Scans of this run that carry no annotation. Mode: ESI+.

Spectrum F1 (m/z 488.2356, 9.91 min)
# mz Int.
128.9645 646
184.8846 576
336.2433 588
351.2014 740
360.2494 576
447.2424 999
466.2632 564
482.2874 599
485.7928 682
486.2589 846

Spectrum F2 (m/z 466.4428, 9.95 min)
# mz Int.
141.1290 416
149.0228 425
163.1060 433
242.2818 608
271.3206 375
303.7492 433
329.1857 375
402.2519 525
463.2756 541
463.7794 999

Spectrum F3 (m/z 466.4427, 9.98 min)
# mz Int.
242.2819 589
249.3022 641
273.0931 602
281.1487 819
330.1847 563
401.9484 653
459.2603 602
463.2725 653
463.7656 641
464.3045 999

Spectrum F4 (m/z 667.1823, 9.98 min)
# mz Int.
422.2400 999
451.2118 529
465.2309 619
466.2336 500
503.2423 521
521.2785 602
549.2874 525
565.2662 504
566.2850 956
593.2688 619

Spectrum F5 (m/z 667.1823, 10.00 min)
# mz Int.
465.2218 325
503.2368 535
522.2988 349
549.2802 999
550.2869 293
566.2838 508
567.2849 513
575.2614 365
576.2654 400
593.2751 365

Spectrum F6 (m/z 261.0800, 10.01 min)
# mz Int.
172.0065 404
219.1012 449
238.1784 640
258.1221 516
259.0792 999
259.1183 505
259.1563 303
259.2839 752

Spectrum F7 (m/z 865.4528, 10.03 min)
# mz Int.
158.9633 792
226.9466 999
289.1011 500
362.9185 631
423.2551 584
430.9112 650
532.3149 622
574.3196 650
850.5521 556
863.5294 678

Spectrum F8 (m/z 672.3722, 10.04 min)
# mz Int.
261.1584 720
311.2908 999
337.1374 749
400.8876 690
628.4140 690
628.5487 646
635.8882 646
668.3165 823
669.3157 749
670.5014 661

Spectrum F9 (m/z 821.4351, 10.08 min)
# mz Int.
161.1377 670
172.1400 657
200.9561 618
226.9555 999
242.9347 723
275.2417 644
390.2669 710
469.9231 696
497.3922 749
817.6377 933

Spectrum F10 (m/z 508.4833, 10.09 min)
# mz Int.
137.0600 799
171.0817 945
210.1184 890
225.2649 945
256.2688 872
306.9135 999
363.9795 945
438.2374 981
439.1378 799
492.5496 817

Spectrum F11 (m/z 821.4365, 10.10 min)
# mz Int.
139.1454 505
158.9724 584
226.9486 554
447.8652 465
816.0588 475
817.6277 999
818.3057 584
818.4878 574
818.6486 732
819.6016 801

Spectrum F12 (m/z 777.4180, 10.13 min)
# mz Int.
190.0503 725
315.0678 854
388.7314 773
453.0678 693
532.7700 902
566.7109 693
643.1443 725
773.2172 886
773.3887 999
775.3430 741

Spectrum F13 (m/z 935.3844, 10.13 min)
# mz Int.
226.8894 691
273.1320 443
362.8300 481
392.9319 421
466.3960 819
467.4010 999
509.1226 451
569.1100 548
657.1094 541
933.2787 443

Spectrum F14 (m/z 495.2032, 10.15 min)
# mz Int.
226.8172 999
270.1551 299
362.7143 275
430.6647 268
462.9990 240
491.4063 320
492.2633 745
492.5165 265
493.0951 299
493.2607 595

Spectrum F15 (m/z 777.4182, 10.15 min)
# mz Int.
134.9966 759
200.8387 632
297.0432 999
304.9855 822
374.8102 733
389.0353 657
480.9718 619
559.0472 581
773.0511 721
775.0783 746

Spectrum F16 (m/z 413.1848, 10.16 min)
# mz Int.
159.0153 460
300.9625 999
370.4213 431
371.9581 470
383.0969 597
409.9613 480
410.2253 911
410.9836 480
411.0180 734
411.2333 568

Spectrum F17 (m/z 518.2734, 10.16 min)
# mz Int.
137.0661 106
248.9256 158
304.9486 270
359.0097 106
360.9804 765
361.9801 234
362.9854 109
473.0369 999
474.0465 232
515.0850 177

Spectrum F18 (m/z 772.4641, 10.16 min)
# mz Int.
177.0273 343
226.8173 999
331.0086 282
336.9559 308
413.0234 328
495.0011 666
498.5954 474
566.5516 479
702.4395 288
756.1500 267

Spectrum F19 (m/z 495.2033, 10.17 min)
# mz Int.
226.8820 999
242.2119 126
268.2191 130
294.8468 198
362.8199 188
430.7937 120
451.2361 98
453.6610 98
492.4002 475
493.1772 148

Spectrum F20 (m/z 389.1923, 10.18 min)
# mz Int.
148.9768 999
149.9771 93
152.9746 80
166.9843 194
191.9841 187
192.9922 120
204.9866 131
279.0780 94
371.1248 122
387.1331 72

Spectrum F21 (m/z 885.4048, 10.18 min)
# mz Int.
301.0530 77
413.1443 451
414.1449 75
494.4221 306
495.1531 999
495.4233 108
496.1541 330
496.4268 53
497.1692 83
881.2570 34

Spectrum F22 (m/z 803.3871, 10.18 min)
# mz Int.
301.0516 107
302.0551 39
413.1444 999
414.1460 328
415.1501 57

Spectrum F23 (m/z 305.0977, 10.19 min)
# mz Int.
182.8113 756
204.9813 742
216.8320 486
233.0222 770
257.0224 513
264.0000 500
302.9781 716
303.0125 999
303.0530 688

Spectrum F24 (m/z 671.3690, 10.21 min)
# mz Int.
128.9668 790
206.1624 894
226.9510 641
261.2070 700
311.3035 641
469.9249 805
478.7805 656
625.8785 656
655.6441 835
669.4714 999

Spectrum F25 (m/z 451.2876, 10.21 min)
# mz Int.
147.1221 365
201.0828 242
268.1441 258
317.9493 236
361.3077 279
389.1862 263
399.1848 247
411.2529 408
413.2652 999
449.2717 252

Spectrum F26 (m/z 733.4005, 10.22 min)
# mz Int.
158.9136 887
226.8871 876
363.0856 539
393.1799 606
481.1622 528
481.2292 550
687.3494 528
729.2368 999
730.6349 561
731.3035 550

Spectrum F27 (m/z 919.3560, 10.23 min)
# mz Int.
226.8846 892
277.0318 482
294.8464 376
494.4139 617
495.1446 439
496.1646 368
608.0796 411
642.0994 439
917.2636 999
917.3082 793

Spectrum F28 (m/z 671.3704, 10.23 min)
# mz Int.
137.0919 518
150.9330 462
229.0544 481
231.0218 452
297.0677 462
589.9857 471
667.1834 471
668.2032 999
668.2836 509
669.2383 518

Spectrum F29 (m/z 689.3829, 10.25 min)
# mz Int.
110.0403 494
133.0068 548
197.8584 516
201.8460 591
361.9019 709
417.6609 505
431.6592 773
605.4570 526
686.9837 720
687.0975 999

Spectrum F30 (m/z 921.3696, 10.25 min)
# mz Int.
219.0087 174
226.8163 277
451.0215 245
845.0334 999
846.0389 539
847.0269 291
877.0440 188
916.9683 231
917.9812 217
918.9984 408

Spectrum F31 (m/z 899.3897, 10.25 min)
# mz Int.
148.9366 129
257.0872 162
273.0622 147
423.0038 144
424.0017 126
441.0052 262
455.0143 146
473.0107 999
474.0124 337
508.2822 118

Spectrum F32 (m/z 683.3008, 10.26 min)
# mz Int.
172.9300 408
182.9620 400
191.0296 376
226.8172 999
244.9668 408
245.9548 408
418.9872 567
555.5475 400
648.9769 392
667.1423 472

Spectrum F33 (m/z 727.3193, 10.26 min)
# mz Int.
226.8173 999
281.0210 527
295.0199 571
301.0224 604
433.0490 560
452.0152 527
656.9675 593
685.0309 702
723.0855 549
725.0992 801

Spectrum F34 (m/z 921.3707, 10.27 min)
# mz Int.
189.0397 201
226.8820 437
265.8914 220
334.0078 201
563.0579 258
591.0975 345
845.2899 999
846.2822 501
917.3260 254
919.2756 452

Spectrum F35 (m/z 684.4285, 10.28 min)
# mz Int.
226.8878 930
269.0703 792
271.0942 913
295.0384 810
339.2129 827
551.9374 999
613.1372 947
613.1964 792
632.2828 810
648.4129 896

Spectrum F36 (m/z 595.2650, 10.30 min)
# mz Int.
105.0610 749
162.8884 852
171.0214 779
174.0239 632
244.0154 617
525.1242 955
552.0403 690
554.2114 764
593.2074 837
593.3019 999

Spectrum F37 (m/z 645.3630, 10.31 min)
# mz Int.
201.0695 577
226.8831 588
354.8633 655
371.0544 655
371.8251 633
380.9767 588
388.7435 577
395.0806 600
643.2364 999
643.2808 777

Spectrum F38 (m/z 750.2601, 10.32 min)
# mz Int.
226.8194 44
379.0307 56
631.0423 40
653.9417 39
692.9372 52
693.9413 40
708.9626 999
709.9637 315
710.9643 450
711.9654 295

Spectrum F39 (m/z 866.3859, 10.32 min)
# mz Int.
158.8755 757
273.0622 999
361.9764 747
484.0035 589
507.4084 652
556.9648 736
830.0270 726
849.0427 568
862.0250 652
863.0277 620

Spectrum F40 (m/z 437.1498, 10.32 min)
# mz Int.
137.0542 713
150.9892 745
158.8671 697
164.1352 650
184.7912 729
185.7766 967
314.9755 713
366.6593 999
433.9729 761
434.9887 793

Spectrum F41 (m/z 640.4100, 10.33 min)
# mz Int.
226.8181 462
311.0901 300
372.0113 300
506.8440 294
558.0027 368
570.9949 325
623.1404 999
624.1458 462
638.2297 319
638.7059 368

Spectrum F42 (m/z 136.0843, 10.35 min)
# mz Int.
96.9429 97
102.0445 134
106.0340 107
107.0422 112
107.9581 114
120.0457 181
120.9775 99
121.0508 999
134.0288 112

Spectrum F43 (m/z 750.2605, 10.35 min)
# mz Int.
226.8840 75
613.1713 51
693.1407 91
708.9292 37
709.1723 999
709.8671 37
710.1727 580
711.1716 479
712.1736 208
713.1801 44

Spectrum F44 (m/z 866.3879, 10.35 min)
# mz Int.
158.9174 575
226.8856 999
273.1387 774
373.0422 408
380.9145 416
412.1101 416
562.1521 466
727.3063 450
740.2240 450
848.2808 425

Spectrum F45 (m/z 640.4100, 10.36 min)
# mz Int.
158.9113 624
226.8921 694
285.1779 708
378.7935 652
402.9612 624
437.0650 749
569.1465 902
573.2137 639
623.3192 999
637.2073 764

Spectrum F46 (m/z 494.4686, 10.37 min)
# mz Int.
226.9503 999
270.3123 166
362.9241 179
413.2558 120
427.2752 114
430.9116 334
466.7066 112
491.3037 110
491.5269 112
492.5473 355

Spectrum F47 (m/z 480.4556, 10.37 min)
# mz Int.
226.9486 999
229.2694 715
242.2777 556
256.3019 659
261.1720 500
308.8758 579
389.1671 522
442.8651 522
464.5083 477
478.3676 534

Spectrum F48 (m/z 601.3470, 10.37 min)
# mz Int.
141.0441 471
226.9561 999
350.1830 556
430.9178 754
530.8335 490
535.8792 490
579.4914 509
584.8782 481
598.4055 528
599.4186 565

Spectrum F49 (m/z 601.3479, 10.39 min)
# mz Int.
226.9479 569
430.9042 739
558.5544 819
598.8953 949
599.3293 939
599.3467 769
599.3919 539
599.4513 619
599.5265 649
601.3545 999

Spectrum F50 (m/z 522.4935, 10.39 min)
# mz Int.
127.0307 628
270.3124 813
288.9215 842
295.2676 785
363.0039 642
489.8236 742
493.5475 785
519.3189 699
520.4314 971
520.5756 999

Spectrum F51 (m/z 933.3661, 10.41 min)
# mz Int.
135.0036 644
320.8652 999
357.1703 604
395.2110 631
485.2807 657
577.2316 657
692.3170 697
852.5269 618
892.4827 657
893.5135 697

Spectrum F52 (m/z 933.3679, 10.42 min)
# mz Int.
158.9642 573
226.9525 999
446.9225 504
459.2815 534
549.5569 534
619.3193 504
894.5483 514
929.5354 633
931.5019 939
931.5723 633

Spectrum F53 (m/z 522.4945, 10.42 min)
# mz Int.
149.0615 356
220.9519 395
270.3069 341
295.1957 356
307.0349 380
391.2415 349
504.3185 387
504.7856 356
520.3314 356
520.5770 999

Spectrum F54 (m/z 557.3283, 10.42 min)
# mz Int.
131.0995 414
226.9564 382
285.0522 382
287.1371 422
288.9287 390
353.9023 430
506.9069 414
554.3650 779
555.2726 999
555.3813 983

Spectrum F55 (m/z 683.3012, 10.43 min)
# mz Int.
189.0945 901
204.1017 921
217.1852 882
259.0790 999
375.2018 901
514.8719 882
521.3395 882
524.3104 999
681.3115 901
681.5735 862

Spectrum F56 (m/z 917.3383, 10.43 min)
# mz Int.
226.9519 999
229.1605 508
473.2926 587
492.2292 491
538.2481 868
548.3215 517
784.8278 552
895.5453 736
913.5576 544
915.6091 640

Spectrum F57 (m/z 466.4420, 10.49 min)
# mz Int.
283.1746 461
332.7535 452
384.1859 401
427.2820 888
428.2755 692
430.9120 410
463.3034 785
463.7633 948
464.2925 751
464.3636 999

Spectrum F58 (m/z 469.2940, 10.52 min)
# mz Int.
116.0540 194
172.1140 179
189.0916 198
265.9579 249
337.0385 179
427.2807 362
428.2738 223
466.5291 999
466.8118 289
467.5312 688

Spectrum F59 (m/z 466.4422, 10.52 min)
# mz Int.
128.1431 423
159.0802 410
242.2769 344
427.2704 377
447.4006 404
463.2877 999
463.3527 437
463.7709 516
464.3049 450
464.3564 443

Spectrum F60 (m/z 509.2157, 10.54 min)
# mz Int.
170.9614 154
210.1147 151
256.2973 311
306.8902 262
321.1462 190
429.2889 170
438.2359 154
471.1021 164
492.4155 147
507.3235 999

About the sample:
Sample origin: Cyanobacteria
Mass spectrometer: maXis
Study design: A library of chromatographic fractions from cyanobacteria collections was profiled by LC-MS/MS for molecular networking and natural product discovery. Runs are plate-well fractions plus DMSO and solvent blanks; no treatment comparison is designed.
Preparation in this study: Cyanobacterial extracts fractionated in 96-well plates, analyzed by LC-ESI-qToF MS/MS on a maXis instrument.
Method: LC-ESI-qToF MS/MS, maXis
Project: Cyanobacteria
MassIVE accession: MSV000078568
